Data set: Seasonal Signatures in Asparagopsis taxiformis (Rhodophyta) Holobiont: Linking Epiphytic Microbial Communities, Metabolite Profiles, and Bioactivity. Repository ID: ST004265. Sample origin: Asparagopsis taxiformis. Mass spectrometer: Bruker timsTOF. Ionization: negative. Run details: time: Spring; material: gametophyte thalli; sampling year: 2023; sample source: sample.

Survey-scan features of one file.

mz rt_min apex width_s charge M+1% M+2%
375.605 0.42 4.8e3 18 - - -
222.925 0.45 5.7e4 6 - - -
224.923 0.45 5.3e4 6 - - -
137.009 0.45 7.1e3 9 - - -
286.839 0.45 4.7e3 10 - - -
180.827 0.48 7.0e4 10 - - -
184.823 0.48 6.9e4 10 - - -
274.823 0.48 5.2e4 7 - - -
276.820 0.48 5.1e4 7 - - -
160.843 0.48 5.0e4 10 - - -
201.991 0.48 4.6e4 7 - - -
177.870 0.48 4.5e4 7 - - -
199.993 0.48 4.5e4 7 - - -
281.917 0.48 4.4e4 7 - - -
247.980 0.48 3.3e4 5 - - -
240.873 0.48 2.9e4 9 - - -
162.841 0.48 2.5e4 10 - - -
238.876 0.48 2.4e4 9 - - -
158.845 0.48 2.4e4 10 - - -
279.919 0.48 2.2e4 7 - - -
179.868 0.48 2.2e4 7 - - -
283.915 0.48 2.2e4 7 - - -
175.872 0.48 2.1e4 7 - - -
279.778 0.48 2.1e4 5 - - -
272.824 0.48 2.0e4 7 - - -
281.776 0.48 1.9e4 5 - - -
253.093 0.48 1.8e4 10 - - -
278.818 0.48 1.7e4 7 - - -
335.018 0.48 1.2e4 7 - - -
327.905 0.48 1.2e4 5 - - -
333.019 0.48 1.2e4 7 - - -
257.796 0.48 1.2e4 10 - - -
248.815 0.48 1.2e4 7 - - -
259.794 0.48 1.1e4 10 - - -
380.868 0.48 1.0e4 5 - - -
250.813 0.48 9.6e3 7 - - -
378.870 0.48 9.5e3 5 - - -
118.999 0.48 8.9e3 9 - - -
200.866 0.48 6.1e3 9 - - -
240.918 0.48 4.7e3 7 - - -
132.970 0.48 4.6e3 7 - - -
172.843 0.51 1.3e7 7 1 1 49
170.845 0.51 6.5e6 7 1 1 -
216.833 0.51 4.0e6 7 1 2 53
126.905 0.51 2.0e6 7 - - -
214.835 0.51 2.0e6 7 1 2 -
262.839 0.51 1.1e6 7 1 3 49
380.714 0.51 6.1e5 11 - - -
244.828 0.51 3.0e5 7 1 4 48
128.893 0.51 2.2e5 5 - - -
220.830 0.51 1.7e5 5 - - -
242.830 0.51 1.5e5 7 - - -
182.825 0.51 1.3e5 9 - - -
490.663 0.51 7.7e4 5 - - -
342.765 0.51 7.0e4 7 - - -
344.763 0.51 6.9e4 7 - - -
508.674 0.51 6.6e4 5 - - -
348.754 0.51 6.2e4 7 - - -
350.753 0.51 6.1e4 7 - - -
488.666 0.51 6.1e4 5 - - -
218.849 0.51 5.7e4 7 - - -
130.891 0.51 5.2e4 5 - - -
492.661 0.51 5.1e4 5 - - -
434.673 0.51 5.0e4 5 - - -
506.676 0.51 4.5e4 5 - - -
220.910 0.51 4.4e4 7 - - -
346.759 0.51 4.2e4 7 - - -
510.672 0.51 4.2e4 5 - - -
222.907 0.51 4.1e4 7 - - -
436.671 0.51 3.5e4 5 - - -
268.828 0.51 3.5e4 9 - - -
432.676 0.51 3.3e4 5 - - -
220.847 0.51 3.0e4 5 - - -
466.767 0.51 3.0e4 7 - - -
284.823 0.51 2.8e4 7 - - -
304.805 0.51 2.8e4 5 - - -
228.813 0.51 2.7e4 7 - - -
230.811 0.51 2.6e4 7 - - -
364.748 0.51 2.5e4 7 - - -
526.684 0.51 2.4e4 5 - - -
390.751 0.51 2.4e4 7 - - -
206.912 0.51 2.4e4 7 - - -
340.767 0.51 2.4e4 7 - - -
294.762 0.51 2.2e4 7 - - -
366.746 0.51 2.2e4 7 - - -
486.668 0.51 2.2e4 5 - - -
204.914 0.51 2.1e4 7 - - -
266.830 0.51 2.1e4 5 - - -
124.991 0.51 2.0e4 7 - - -
270.826 0.51 2.0e4 7 - - -
352.750 0.51 2.0e4 5 - - -
219.925 0.51 2.0e4 9 - - -
221.923 0.51 1.9e4 9 - - -
306.803 0.51 1.8e4 5 - - -
320.844 0.51 1.8e4 9 - - -
179.038 0.51 1.8e4 5 - - -
342.829 0.51 1.7e4 7 - - -
538.664 0.51 1.7e4 7 - - -
462.668 0.51 1.7e4 5 - - -
528.683 0.51 1.6e4 5 - - -
322.842 0.51 1.6e4 5 - - -
142.917 0.51 1.6e4 12 - - -
140.919 0.51 1.6e4 11 - - -
270.844 0.51 1.6e4 7 - - -
218.889 0.51 1.6e4 7 - - -
164.919 0.51 1.5e4 7 - - -
282.825 0.51 1.5e4 7 - - -
224.878 0.51 1.5e4 5 - - -
160.965 0.51 1.4e4 7 - - -
240.833 0.51 1.4e4 7 - - -
166.918 0.51 1.4e4 7 - - -
308.827 0.51 1.4e4 7 - - -
115.004 0.51 1.4e4 10 - - -
286.821 0.51 1.3e4 7 - - -
148.924 0.51 1.3e4 7 - - -
310.825 0.51 1.3e4 7 - - -
150.922 0.51 1.3e4 7 - - -
602.701 0.51 1.2e4 5 - - -
388.752 0.51 1.2e4 7 - - -
536.664 0.51 1.2e4 7 - - -
392.749 0.51 1.2e4 7 - - -
292.765 0.51 1.1e4 7 - - -
194.913 0.51 1.1e4 12 - - -
206.930 0.51 1.1e4 5 - - -
302.807 0.51 1.1e4 7 - - -
512.670 0.51 1.1e4 5 - - -
204.897 0.51 1.1e4 9 - - -
460.671 0.51 1.1e4 5 - - -
464.666 0.51 1.1e4 5 - - -
208.928 0.51 1.0e4 7 - - -
402.769 0.51 1.0e4 7 - - -
222.880 0.51 1.0e4 5 - - -
362.750 0.51 1.0e4 7 - - -
192.914 0.51 1.0e4 12 - - -
198.886 0.51 1.0e4 7 - - -
202.899 0.51 9.8e3 9 - - -
438.670 0.51 9.6e3 5 - - -
268.846 0.51 9.4e3 7 - - -
344.827 0.51 9.1e3 7 - - -
184.928 0.51 9.1e3 7 - - -
340.831 0.51 9.1e3 7 - - -
192.896 0.51 8.9e3 7 - - -
196.889 0.51 8.9e3 9 - - -
318.741 0.51 8.8e3 7 - - -
320.740 0.51 8.7e3 7 - - -
188.920 0.51 8.2e3 7 - - -
318.846 0.51 8.1e3 9 - - -
112.986 0.51 8.0e3 7 - - -
394.723 0.51 7.9e3 5 - - -
190.917 0.51 7.8e3 7 - - -
176.960 0.51 7.7e3 7 - - -
320.801 0.51 7.5e3 7 - - -
200.878 0.51 7.1e3 5 - - -
272.841 0.51 7.1e3 7 - - -
104.975 0.51 7.1e3 9 - - -
178.917 0.51 6.9e3 7 - - -
304.832 0.51 6.9e3 7 - - -
238.835 0.51 6.7e3 7 - - -
466.658 0.51 6.2e3 5 - - -
120.970 0.51 6.1e3 7 - - -
160.922 0.51 5.8e3 11 - - -
162.920 0.51 5.8e3 9 - - -
392.725 0.51 5.8e3 5 - - -
136.924 0.51 5.6e3 40 - - -
138.922 0.51 5.5e3 39 - - -
330.721 0.51 5.3e3 7 - - -
470.652 0.51 5.2e3 5 - - -
412.734 0.51 5.2e3 5 - - -
238.920 0.51 5.1e3 7 - - -
404.765 0.51 5.0e3 7 - - -
396.718 0.51 4.9e3 5 - - -
298.798 0.51 4.7e3 7 - - -
338.854 0.51 4.4e3 7 - - -
326.813 0.51 4.4e3 7 - - -
460.753 0.51 4.4e3 5 - - -
448.645 0.51 4.4e3 5 - - -
458.754 0.51 4.3e3 7 - - -
234.907 0.51 4.2e3 7 - - -
417.793 0.51 4.2e3 7 - - -
386.855 0.51 4.2e3 7 - - -
418.781 0.54 1.1e5 11 1 8 100
346.738 0.54 5.0e4 12 - - -
348.736 0.54 4.8e4 10 - - -
416.783 0.54 3.8e4 11 - - -
103.004 0.54 3.4e4 11 - - -
366.765 0.54 3.4e4 9 - - -
422.777 0.54 3.3e4 11 - - -
368.763 0.54 3.2e4 9 - - -
181.054 0.54 3.2e4 7 - - -
324.755 0.54 2.7e4 7 - - -
340.750 0.54 2.6e4 7 - - -
326.752 0.54 2.5e4 7 - - -
344.741 0.54 2.4e4 9 - - -
401.784 0.54 2.3e4 10 - - -
399.786 0.54 2.3e4 12 - - -
332.728 0.54 2.1e4 14 - - -
101.097 0.54 2.1e4 5 - - -
344.780 0.54 2.0e4 7 - - -
346.779 0.54 1.9e4 7 - - -
288.738 0.54 1.8e4 26 - - -
350.734 0.54 1.7e4 10 - - -
302.833 0.54 1.4e4 7 - - -
414.684 0.54 1.4e4 9 - - -
290.816 0.54 1.3e4 7 - - -
292.814 0.54 1.3e4 7 - - -
540.662 0.54 1.1e4 7 - - -
364.767 0.54 1.1e4 9 - - -
171.066 0.54 1.1e4 7 - - -
370.761 0.54 1.0e4 9 - - -
338.752 0.54 1.0e4 7 - - -
173.082 0.54 9.9e3 7 - - -
250.754 0.54 9.8e3 7 - - -
322.757 0.54 9.6e3 7 - - -
187.098 0.54 9.6e3 7 - - -
400.770 0.54 9.3e3 9 - - -
416.682 0.54 9.1e3 9 - - -
300.835 0.54 8.9e3 7 - - -
412.686 0.54 8.7e3 9 - - -
190.898 0.54 8.6e3 7 - - -
326.833 0.54 7.9e3 7 - - -
484.671 0.54 7.9e3 7 - - -
397.789 0.54 7.7e3 10 - - -
403.782 0.54 7.7e3 10 1 39 -
146.949 0.54 7.4e3 7 - - -
494.642 0.54 7.3e3 7 - - -
328.723 0.54 7.1e3 7 - - -
332.760 0.54 6.9e3 7 - - -
444.659 0.54 6.9e3 5 - - -
358.842 0.54 6.6e3 16 - - -
324.837 0.54 6.5e3 7 - - -
348.776 0.54 6.2e3 7 - - -
442.661 0.54 6.1e3 5 - - -
496.638 0.54 5.5e3 7 - - -
408.758 0.54 5.3e3 7 - - -
301.850 0.54 5.1e3 5 - - -
406.759 0.54 4.8e3 7 - - -
134.986 0.57 4.5e4 10 - - -
286.740 0.57 3.7e4 28 - - -
180.842 0.57 2.4e4 18 - - -
334.726 0.57 2.2e4 14 - - -
284.741 0.57 2.0e4 27 - - -
136.983 0.57 1.6e4 12 - - -
356.844 0.57 9.3e3 18 - - -
302.789 0.57 6.4e3 12 - - -
298.775 0.57 6.0e3 9 - - -
354.846 0.57 5.8e3 16 - - -
300.774 0.57 5.5e3 9 - - -
304.787 0.57 4.7e3 10 - - -
178.844 0.60 2.5e4 18 - - -
178.935 0.60 2.5e4 13 - - -
180.933 0.60 2.3e4 13 - - -
156.888 0.60 6.4e3 18 - - -
154.891 0.60 4.8e3 14 - - -
200.838 0.63 8.2e4 18 1 2 50
198.840 0.63 4.2e4 18 - - -
172.883 0.63 1.1e4 16 - - -
296.688 0.65 5.8e3 21 - - -
298.686 0.65 5.3e3 9 - - -
294.690 0.65 4.9e3 21 - - -
201.026 0.67 8.9e3 23 - - -
168.946 0.75 1.3e4 16 - - -
174.993 0.75 9.2e3 48 - - -
170.944 0.75 9.0e3 16 - - -
215.849 0.75 7.9e3 15 - - -
217.847 0.75 4.3e3 13 - - -
213.851 0.75 4.2e3 12 - - -
217.003 0.77 5.5e4 50 - - -
230.849 0.79 2.0e4 24 - - -
232.847 0.79 1.1e4 19 - - -
214.894 0.84 3.2e5 20 1 5 23
212.896 0.84 2.4e5 19 1 5 -
228.833 0.84 4.1e4 38 - - -
228.851 0.84 1.1e4 24 - - -
184.883 0.86 1.6e4 37 - - -
186.881 0.86 4.5e3 32 - - -
226.835 0.88 2.0e4 39 - - -
182.885 0.88 1.3e4 34 - - -
112.986 0.88 9.3e3 51 - - -
230.831 0.90 2.0e4 37 - - -
258.861 0.90 6.3e3 20 - - -
120.912 0.92 2.6e4 46 - - -
258.844 0.93 2.1e6 43 1 4 48
256.846 0.93 1.1e6 43 1 4 -
118.914 0.95 2.6e4 47 - - -
121.029 1.45 4.8e3 51 - - -
250.813 3.58 1.3e4 66 - - -
246.817 3.67 8.9e3 63 - - -
248.815 3.72 1.7e4 64 - - -
274.821 3.96 1.2e4 28 - - -
276.819 3.96 6.8e3 29 - - -
272.823 3.96 6.2e3 25 - - -
292.764 4.40 3.5e4 51 - - -
466.665 4.40 6.1e3 30 - - -
464.667 4.40 5.6e3 30 - - -
294.762 4.44 3.4e4 53 1 5 34
290.767 4.46 1.2e4 53 - - -
280.778 4.52 6.2e3 17 - - -
282.776 4.54 1.6e4 14 - - -
284.773 4.54 1.5e4 14 - - -
286.771 4.56 5.6e3 13 - - -
320.759 4.56 4.9e3 15 - - -
179.035 4.71 1.5e4 12 1 10 -
180.842 4.71 6.1e3 88 - - -
304.831 4.73 5.3e3 13 - - -
364.731 4.75 4.8e3 15 - - -
366.729 4.75 4.6e3 17 - - -
184.883 4.86 4.3e3 23 - - -
328.723 4.88 2.0e5 18 1 4 50
326.725 4.88 1.6e5 18 1 4 -
324.727 4.88 5.0e4 18 1 4 -
332.718 4.88 1.6e4 18 - - -
116.893 4.88 1.1e4 20 - - -
114.896 4.88 9.0e3 20 - - -
209.155 4.88 4.3e3 9 - - -
118.890 4.90 4.2e3 18 - - -
589.614 4.93 5.2e3 35 - - -
593.610 4.93 4.9e3 35 - - -
591.612 4.97 7.6e3 32 - - -
181.135 5.06 1.6e5 9 1 11 -
138.940 5.17 9.9e3 10 - - -
140.938 5.17 8.6e3 9 - - -
379.042 5.19 1.1e4 8 - - -
335.052 5.19 9.9e3 9 - - -
178.844 5.24 6.8e3 89 - - -
230.831 5.28 8.7e3 42 - - -
160.843 5.32 3.0e5 50 - - -
158.845 5.32 1.5e5 51 - - -
378.729 5.32 7.1e3 7 - - -
458.656 5.32 5.1e3 5 - - -
308.759 5.32 4.3e3 32 - - -
372.673 5.34 3.9e5 35 1 3 67
370.675 5.34 2.6e5 35 1 3 -
162.841 5.34 1.4e5 51 - - -
368.677 5.34 6.6e4 35 1 4 -
376.669 5.34 6.0e4 35 1 4 -
228.833 5.34 1.9e4 42 - - -
226.835 5.34 1.1e4 32 - - -
112.986 5.34 8.6e3 70 - - -
310.758 5.34 4.5e3 31 - - -
239.078 5.37 2.0e4 31 - - -
390.683 5.37 4.3e3 30 - - -
448.644 5.39 4.1e3 11 - - -
418.200 5.42 5.1e4 7 1 25 3
332.826 5.42 6.6e3 9 - - -
492.660 5.42 5.9e3 9 - - -
494.659 5.42 4.4e3 9 - - -
490.663 5.42 4.4e3 7 - - -
334.824 5.42 4.3e3 6 - - -
498.126 5.42 4.2e3 7 - - -
482.673 5.46 1.1e4 7 - - -
157.123 5.46 7.5e3 9 - - -
480.675 5.46 7.4e3 7 - - -
484.671 5.46 7.1e3 7 - - -
293.176 5.49 8.9e4 7 1 19 -
236.105 5.49 3.2e4 7 1 14 -
221.155 5.49 1.8e4 7 1 14 -
460.671 5.49 1.6e4 7 - - -
462.668 5.49 1.2e4 7 - - -
458.673 5.49 1.2e4 7 - - -
464.666 5.49 4.9e3 31 - - -
492.593 5.53 6.7e4 8 1 6 100
490.595 5.53 3.3e4 8 1 6 -
496.590 5.53 3.1e4 8 1 6 19
488.598 5.53 6.9e3 8 - - -
309.171 5.56 4.7e3 14 - - -
277.181 5.58 1.4e4 8 1 20 -
257.942 5.58 6.1e3 8 - - -
228.813 5.58 4.7e3 159 - - -
356.718 5.58 4.3e3 8 - - -
560.687 5.59 6.8e3 19 - - -
562.685 5.59 4.6e3 20 - - -
498.649 5.61 6.9e3 8 - - -
500.644 5.63 5.0e3 13 - - -
496.651 5.63 4.7e3 7 - - -
558.689 5.63 4.5e3 20 - - -
420.676 5.67 8.1e3 41 - - -
416.680 5.67 8.0e3 37 - - -
496.729 5.67 6.5e3 8 - - -
494.731 5.67 4.2e3 12 - - -
400.668 5.69 5.0e4 9 1 5 64
398.670 5.69 3.2e4 9 - - -
418.678 5.69 1.3e4 39 - - -
498.604 5.69 1.1e4 9 - - -
500.603 5.69 1.0e4 9 - - -
404.664 5.69 9.3e3 7 - - -
252.088 5.69 9.0e3 11 1 16 -
396.672 5.69 8.1e3 9 - - -
496.605 5.69 5.6e3 5 - - -
502.601 5.69 5.2e3 9 - - -
230.811 5.69 4.7e3 157 - - -
540.679 5.71 6.9e4 6 1 12 64
538.681 5.71 4.9e4 6 1 11 -
336.854 5.71 2.1e4 6 - - -
536.683 5.71 1.2e4 6 - - -
544.675 5.71 1.2e4 6 - - -
334.856 5.71 1.0e4 6 - - -
338.852 5.71 9.5e3 7 - - -
252.752 5.71 4.1e3 7 - - -
540.580 5.77 3.9e4 7 1 5 67
538.582 5.77 2.8e4 7 1 6 -
